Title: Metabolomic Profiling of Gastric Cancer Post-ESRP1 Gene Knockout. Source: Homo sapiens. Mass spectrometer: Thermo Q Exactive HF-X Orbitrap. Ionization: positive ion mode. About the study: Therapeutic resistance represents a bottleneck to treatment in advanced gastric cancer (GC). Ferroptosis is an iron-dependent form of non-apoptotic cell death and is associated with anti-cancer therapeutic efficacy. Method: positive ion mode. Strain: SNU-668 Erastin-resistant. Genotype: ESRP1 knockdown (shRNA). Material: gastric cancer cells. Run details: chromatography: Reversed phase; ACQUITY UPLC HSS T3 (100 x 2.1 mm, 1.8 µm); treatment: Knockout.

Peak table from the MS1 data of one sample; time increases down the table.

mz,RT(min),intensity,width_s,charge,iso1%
90.055,0.01,1.0e6,24,-,-
128.019,0.01,1.4e7,2,-,-
280.263,0.01,1.4e6,16,1,25
84.078,0.02,1.4e6,1,-,-
183.080,0.03,4.9e6,25,-,-
279.158,0.03,4.2e6,25,-,-
81.070,0.03,2.8e6,5,1,9
195.101,0.03,2.7e6,24,-,-
227.175,0.03,9.1e5,10,-,-
282.278,0.03,8.1e6,23,1,19
102.092,0.03,7.8e6,2,-,-
98.512,0.03,1.9e6,14,-,-
256.263,0.03,1.4e6,23,1,20
154.990,0.04,9.1e5,19,-,-
85.085,0.05,1.2e7,2,-,-
94.045,0.05,9.8e6,5,-,-
182.985,0.05,5.1e6,23,-,-
100.025,0.05,4.5e6,7,-,-
85.102,0.05,1.7e6,6,-,-
285.153,0.05,7.7e5,24,-,-
83.086,0.06,4.5e6,3,-,-
81.053,0.06,2.0e6,25,-,-
99.531,0.06,1.2e6,22,-,-
149.047,0.08,7.6e5,3,-,-
202.016,0.09,1.7e6,23,-,-
83.069,0.09,1.1e6,24,-,-
83.086,0.10,4.5e6,7,-,-
81.070,0.10,2.7e6,12,-,-
84.045,0.10,8.6e5,25,-,-
94.045,0.11,8.3e6,3,1,10
84.067,0.11,1.4e6,8,-,-
85.078,0.12,7.6e5,3,-,-
102.092,0.13,8.4e6,7,-,-
249.184,0.13,1.9e6,25,-,-
84.084,0.15,1.2e6,6,-,-
95.049,0.16,8.0e5,4,-,-
118.086,0.18,2.9e6,5,-,-
199.169,0.20,2.2e6,25,-,-
85.102,0.20,1.4e6,2,-,-
94.045,0.20,7.8e6,4,-,-
83.536,0.20,2.4e6,4,-,-
88.076,0.21,6.8e6,9,1,6
83.086,0.21,4.2e6,14,-,-
85.102,0.21,1.6e6,13,-,-
94.546,0.21,9.0e5,9,-,-
110.009,0.22,8.9e6,10,-,-
102.128,0.22,1.5e6,13,-,-
85.078,0.22,7.8e5,13,-,-
251.164,0.23,1.2e6,24,-,-
94.045,0.24,6.9e6,5,-,-
84.067,0.24,1.3e6,5,-,-
110.009,0.25,9.0e6,3,-,-
99.081,0.26,1.0e6,25,-,-
84.068,0.26,8.6e5,2,-,-
118.086,0.27,2.8e6,12,-,-
95.049,0.27,9.4e5,11,-,-
94.045,0.29,5.3e6,2,-,-
73.047,0.29,4.0e6,25,-,-
82.014,0.29,2.9e6,3,-,-
83.038,0.29,2.0e6,6,-,-
133.104,0.30,7.6e5,24,-,-
145.049,0.31,1.8e6,25,-,-
103.112,0.32,9.7e6,25,-,-
184.084,0.32,7.6e5,24,-,-
132.102,0.32,2.8e6,6,-,-
445.119,0.32,8.8e5,24,-,-
113.035,0.33,1.1e6,24,-,-
163.075,0.34,2.1e6,25,-,-
109.101,0.34,1.7e6,8,1,11
371.100,0.34,7.6e5,23,-,-
88.076,0.35,7.2e6,8,-,-
121.065,0.35,4.8e6,25,1,10
73.065,0.35,2.2e6,24,-,-
127.112,0.35,1.6e6,24,-,-
129.127,0.35,1.1e6,25,-,-
223.063,0.35,1.1e6,25,-,-
153.127,0.35,9.6e5,25,-,-
163.111,0.35,8.5e5,25,-,-
102.092,0.36,6.2e6,5,-,-
91.058,0.36,5.7e6,25,-,-
74.061,0.36,2.7e6,25,-,-
145.122,0.36,1.2e6,25,-,-
87.081,0.36,8.1e5,22,-,-
102.970,0.37,1.1e6,23,-,-
73.532,0.39,8.0e6,3,-,-
88.076,0.39,6.5e6,3,-,-
94.545,0.39,1.4e6,2,-,-
141.006,0.39,1.1e6,2,-,-
103.561,0.39,3.8e6,3,-,-
95.044,0.39,2.9e6,3,-,-
163.045,0.39,2.6e6,3,-,-
118.035,0.39,2.2e6,3,-,-
119.055,0.39,2.0e6,2,-,-
91.045,0.39,1.8e6,3,-,-
117.991,0.39,1.5e6,2,-,-
141.051,0.39,1.5e6,3,-,-
74.033,0.39,1.3e6,2,-,-
160.037,0.39,1.1e6,2,-,-
178.048,0.39,8.0e5,3,-,-
136.001,0.39,7.6e5,3,-,-
82.014,0.40,1.2e7,2,1,14
171.066,0.40,9.9e6,3,1,12
123.040,0.40,9.2e6,3,1,6
152.036,0.40,8.8e6,3,1,10
129.040,0.40,8.6e6,3,1,5
83.536,0.40,8.6e6,2,-,-
146.030,0.40,6.7e6,3,1,13
145.034,0.40,6.3e6,3,1,12
83.038,0.40,6.3e6,3,-,-
142.071,0.40,5.8e6,3,1,13
111.010,0.40,5.6e6,3,-,-
188.077,0.40,5.2e6,3,1,10
148.051,0.40,4.9e6,3,1,9
165.061,0.40,4.8e6,3,1,10
123.014,0.40,3.3e6,3,-,-
83.039,0.40,3.3e6,3,-,-
71.030,0.40,2.7e6,3,-,-
169.046,0.40,2.5e6,3,-,-
91.543,0.40,2.5e6,3,-,-
190.098,0.40,2.5e6,3,-,-
207.107,0.40,2.2e6,3,-,-
160.082,0.40,1.9e6,2,-,-
94.546,0.40,1.8e6,3,-,-
117.040,0.40,1.8e6,2,-,-
142.035,0.40,1.7e6,2,-,-
168.050,0.40,1.7e6,2,-,-
132.998,0.40,1.7e6,2,-,-
74.531,0.40,1.6e6,3,-,-
230.123,0.40,1.5e6,2,-,-
124.041,0.40,1.5e6,2,-,-
186.061,0.40,1.4e6,3,-,-
77.009,0.40,1.4e6,2,-,-
161.029,0.40,1.3e6,3,-,-
211.092,0.40,1.3e6,3,-,-
156.014,0.40,1.2e6,3,-,-
187.081,0.40,1.2e6,3,-,-
115.012,0.40,1.2e6,3,-,-
175.045,0.40,1.1e6,3,-,-
138.027,0.40,1.1e6,2,-,-
243.020,0.40,1.0e6,2,-,-
149.953,0.40,9.4e5,2,-,-
190.979,0.40,9.4e5,2,-,-
119.019,0.40,9.3e5,2,-,-
231.970,0.40,8.9e5,2,-,-
74.034,0.40,8.1e5,2,-,-
218.983,0.41,8.7e6,2,1,25
261.030,0.41,8.3e6,2,1,20
241.999,0.41,8.2e6,2,1,24
284.046,0.41,4.2e6,2,1,25
200.973,0.41,2.7e6,2,-,-
223.989,0.41,2.1e6,2,-,-
303.077,0.41,1.8e6,2,-,-
265.015,0.41,1.6e6,2,-,-
286.958,0.41,1.6e6,1,-,-
133.097,0.41,1.3e6,2,-,-
89.108,0.41,9.2e5,3,-,-
72.028,0.41,7.9e5,2,-,-
202.970,0.41,7.6e5,1,-,-
204.957,0.42,7.9e6,2,1,13
272.944,0.42,7.2e6,2,-,-
215.087,0.42,5.0e6,2,-,-
72.081,0.42,2.6e6,4,-,-
309.203,0.42,1.9e6,7,-,-
185.115,0.42,1.4e6,4,-,-
136.073,0.42,1.0e6,3,-,-
239.161,0.42,6.0e6,11,-,-
301.140,0.42,5.7e6,5,1,19
378.900,0.42,3.6e6,1,-,-
288.918,0.42,3.4e6,2,-,-
83.047,0.42,3.0e6,4,-,-
294.938,0.42,2.6e6,2,-,-
446.887,0.42,2.6e6,1,-,-
362.925,0.42,2.6e6,1,-,-
327.051,0.42,2.4e6,2,-,-
430.913,0.42,2.3e6,1,-,-
278.910,0.42,2.1e6,1,-,-
343.025,0.42,1.9e6,1,-,-
304.260,0.42,1.8e6,4,1,19
217.047,0.42,1.7e6,6,-,-
237.146,0.42,1.6e6,4,-,-
259.064,0.42,1.5e6,2,-,-
300.892,0.42,1.5e6,1,-,-
256.928,0.42,1.3e6,1,-,-
275.038,0.42,1.0e6,1,-,-
179.990,0.42,1.0e6,1,-,-
169.095,0.43,9.8e6,3,1,7
174.938,0.43,7.8e6,2,-,-
129.139,0.43,6.9e6,3,1,8
316.878,0.43,5.3e6,1,-,-
232.917,0.43,4.6e6,2,-,-
112.112,0.43,4.4e6,2,-,-
300.904,0.43,4.0e6,1,-,-
310.912,0.43,3.6e6,2,-,-
218.186,0.43,3.6e6,3,1,11
338.860,0.43,2.7e6,1,-,-
384.865,0.43,2.4e6,1,-,-
254.899,0.43,2.2e6,1,-,-
270.873,0.43,2.2e6,1,-,-
394.873,0.43,2.2e6,1,-,-
326.886,0.43,2.0e6,2,-,-
317.114,0.43,2.0e6,11,-,-
274.873,0.43,1.9e6,2,-,-
335.011,0.43,1.7e6,2,-,-
462.861,0.43,1.6e6,1,-,-
244.923,0.43,1.5e6,2,-,-
278.923,0.43,1.3e6,1,-,-
184.969,0.43,1.1e6,1,-,-
311.035,0.43,1.1e6,1,-,-
167.104,0.43,1.0e6,6,-,-
207.985,0.43,8.4e5,1,-,-
210.935,0.43,7.6e5,1,-,-
191.077,0.44,1.3e7,3,1,6
258.899,0.44,7.0e6,2,-,-
248.891,0.44,6.2e6,2,-,-
207.050,0.44,6.1e6,2,-,-
190.912,0.44,4.5e6,2,-,-
264.865,0.44,3.2e6,2,-,-
332.852,0.44,3.0e6,1,-,-
300.862,0.44,2.5e6,2,-,-
186.912,0.44,1.8e6,2,-,-
161.128,0.44,1.7e6,4,-,-
185.069,0.44,1.7e6,8,-,-
284.888,0.44,1.7e6,2,-,-
298.187,0.44,1.5e6,3,-,-
223.024,0.44,1.4e6,2,-,-
316.836,0.44,1.3e6,2,-,-
202.886,0.44,1.3e6,2,-,-
368.849,0.44,1.2e6,1,-,-
354.834,0.44,1.2e6,1,-,-
312.857,0.44,1.0e6,2,-,-
322.844,0.44,1.0e6,1,-,-
406.805,0.44,1.0e6,1,-,-
380.803,0.44,9.6e5,2,-,-
294.896,0.44,9.3e5,1,-,-
219.083,0.44,1.4e7,2,-,-
232.896,0.44,1.3e7,2,-,-
122.925,0.44,1.2e7,3,-,-
106.951,0.44,8.4e6,3,-,-
216.922,0.44,8.2e6,2,-,-
235.057,0.44,7.7e6,2,-,-
248.870,0.44,6.7e6,2,-,-
234.894,0.44,4.4e6,2,-,-
200.040,0.44,4.3e6,2,-,-
306.849,0.44,2.7e6,2,-,-
218.920,0.44,2.7e6,2,-,-
198.876,0.44,2.6e6,3,-,-
216.014,0.44,2.5e6,3,-,-
182.902,0.44,2.4e6,3,-,-
322.823,0.44,2.4e6,2,-,-
124.923,0.44,2.2e6,3,-,-
368.871,0.44,1.8e6,2,-,-
300.884,0.44,1.7e6,2,-,-
328.831,0.44,1.7e6,2,-,-
183.110,0.44,1.6e6,2,-,-
308.847,0.44,1.5e6,2,-,-
260.844,0.44,1.4e6,2,-,-
290.875,0.44,1.3e6,2,-,-
442.804,0.44,1.3e6,2,-,-
390.811,0.44,1.2e6,2,-,-
284.909,0.44,1.1e6,2,-,-
426.829,0.44,1.1e6,2,-,-
244.870,0.44,1.0e6,2,-,-
108.949,0.44,8.8e5,2,-,-
318.803,0.44,7.9e5,2,-,-
114.893,0.45,1.3e7,2,-,-
213.075,0.45,8.5e6,2,-,-
296.024,0.45,7.1e6,2,-,-
274.042,0.45,6.5e6,2,-,-
189.160,0.45,4.8e6,2,-,-
212.852,0.45,4.4e6,2,-,-
238.862,0.45,4.1e6,2,-,-
222.868,0.45,3.9e6,2,-,-
311.998,0.45,3.8e6,2,-,-
219.026,0.45,3.6e6,6,-,-
264.844,0.45,3.6e6,2,-,-
250.868,0.45,3.3e6,2,-,-
238.842,0.45,3.1e6,2,-,-
224.865,0.45,2.8e6,3,-,-
254.836,0.45,2.7e6,2,-,-
240.839,0.45,2.6e6,2,-,-
290.016,0.45,2.0e6,2,-,-
222.888,0.45,2.0e6,3,-,-
223.946,0.45,1.9e6,2,-,-
290.855,0.45,1.8e6,2,-,-
266.842,0.45,1.8e6,2,-,-
296.821,0.45,1.8e6,3,-,-
148.935,0.45,1.7e6,2,-,-
256.813,0.45,1.7e6,2,-,-
120.003,0.45,1.6e6,2,-,-
240.859,0.45,1.5e6,3,-,-
256.834,0.45,1.4e6,2,-,-
292.852,0.45,1.4e6,2,-,-
179.090,0.45,1.3e6,2,-,-
380.782,0.45,1.2e6,2,-,-
255.135,0.45,1.2e6,9,-,-
208.891,0.45,1.1e6,2,-,-
207.972,0.45,1.1e6,2,-,-
214.850,0.45,1.0e6,2,-,-
284.868,0.45,9.8e5,2,-,-
135.977,0.45,9.6e5,2,-,-
246.009,0.45,8.6e5,2,-,-
327.972,0.45,7.9e5,2,-,-
244.011,0.46,1.3e7,2,-,-
171.149,0.46,1.2e7,2,-,-
245.233,0.46,8.8e6,2,-,-
98.919,0.46,8.2e6,3,-,-
168.964,0.46,5.8e6,3,-,-
82.945,0.46,5.7e6,4,-,-
178.059,0.46,4.5e6,3,-,-
100.076,0.46,3.9e6,2,-,-
165.988,0.46,3.6e6,3,-,-
221.018,0.46,3.4e6,3,-,-
259.985,0.46,2.5e6,3,-,-
184.937,0.46,2.4e6,2,-,-
210.158,0.46,2.3e6,1,-,-
208.972,0.46,2.1e6,3,-,-
206.894,0.46,2.1e6,2,-,-
254.815,0.46,2.0e6,3,-,-
312.794,0.46,1.8e6,2,-,-
116.891,0.46,1.7e6,2,-,-
298.818,0.46,1.6e6,3,-,-
79.990,0.46,1.6e6,9,-,-
170.854,0.46,1.5e6,3,-,-
138.906,0.46,1.5e6,2,-,-
314.792,0.46,1.4e6,2,-,-
372.750,0.46,1.3e6,2,-,-
181.962,0.46,1.3e6,2,-,-
172.852,0.46,1.3e6,3,-,-
290.813,0.46,1.1e6,7,-,-
328.768,0.46,9.8e5,2,-,-
288.768,0.46,9.7e5,6,-,-
280.847,0.46,8.6e5,3,-,-
239.920,0.46,8.4e5,3,-,-
215.964,0.46,8.2e5,3,-,-
212.839,0.46,8.1e5,3,-,-
200.912,0.46,8.0e5,3,-,-
140.903,0.46,7.7e5,3,-,-
354.779,0.46,7.7e5,2,-,-
264.013,0.46,6.5e6,3,1,8
301.969,0.46,5.9e6,3,-,-
192.998,0.46,5.9e6,3,-,-
285.995,0.46,5.5e6,2,-,-
150.014,0.46,4.6e6,3,-,-
146.982,0.46,4.3e6,4,-,-
358.184,0.46,3.5e6,2,-,-
194.033,0.46,3.5e6,2,-,-
134.019,0.46,2.9e6,2,-,-
303.966,0.46,2.3e6,4,-,-
128.032,0.46,2.2e6,7,-,-
281.984,0.46,2.1e6,4,-,-
317.943,0.46,2.0e6,2,-,-
287.992,0.46,1.7e6,3,-,-
274.839,0.46,1.2e6,9,-,-
359.928,0.46,1.2e6,2,-,-
222.988,0.46,1.1e6,3,-,-
149.993,0.46,1.1e6,2,-,-
260.027,0.46,8.9e5,3,-,-
292.810,0.46,8.3e5,3,-,-
369.977,0.46,8.3e5,4,-,-
214.836,0.46,7.6e5,2,-,-
356.776,0.46,7.6e5,2,-,-
133.061,0.47,1.4e7,2,-,-
155.043,0.47,1.1e7,8,-,-
169.058,0.47,1.0e7,3,-,-
185.032,0.47,8.4e6,3,-,-
110.072,0.47,8.4e6,6,-,-
243.183,0.47,7.0e6,2,-,-
171.017,0.47,6.9e6,3,-,-
191.040,0.47,4.4e6,3,-,-
164.029,0.47,4.3e6,3,-,-
363.969,0.47,3.9e6,3,-,-
347.995,0.47,3.8e6,3,-,-
367.139,0.47,3.7e6,2,-,-
207.014,0.47,3.5e6,3,-,-
180.003,0.47,2.5e6,3,-,-
178.009,0.47,2.4e6,3,-,-
158.092,0.47,2.1e6,5,-,-
193.983,0.47,1.7e6,3,-,-
238.045,0.47,1.6e6,3,-,-
163.071,0.47,1.3e6,4,-,-
338.050,0.47,1.2e6,4,-,-
185.990,0.47,1.2e6,10,-,-
389.120,0.47,1.1e6,2,-,-
379.943,0.47,1.1e6,8,-,-
195.977,0.47,1.1e6,2,-,-
445.972,0.47,1.1e6,2,-,-
354.024,0.47,1.0e6,2,-,-
421.928,0.47,9.8e5,3,-,-
312.957,0.47,8.8e5,2,-,-
254.019,0.47,8.2e5,3,-,-
276.001,0.47,7.8e5,4,-,-
102.055,0.48,1.0e7,2,-,-
203.052,0.48,9.6e6,4,-,-
326.014,0.48,7.8e6,3,-,-
192.024,0.48,6.7e6,2,-,-
142.047,0.48,6.2e6,3,-,-
189.134,0.48,5.9e6,3,-,-
341.987,0.48,4.9e6,3,-,-
207.998,0.48,4.8e6,2,-,-
186.016,0.48,4.4e6,2,-,-
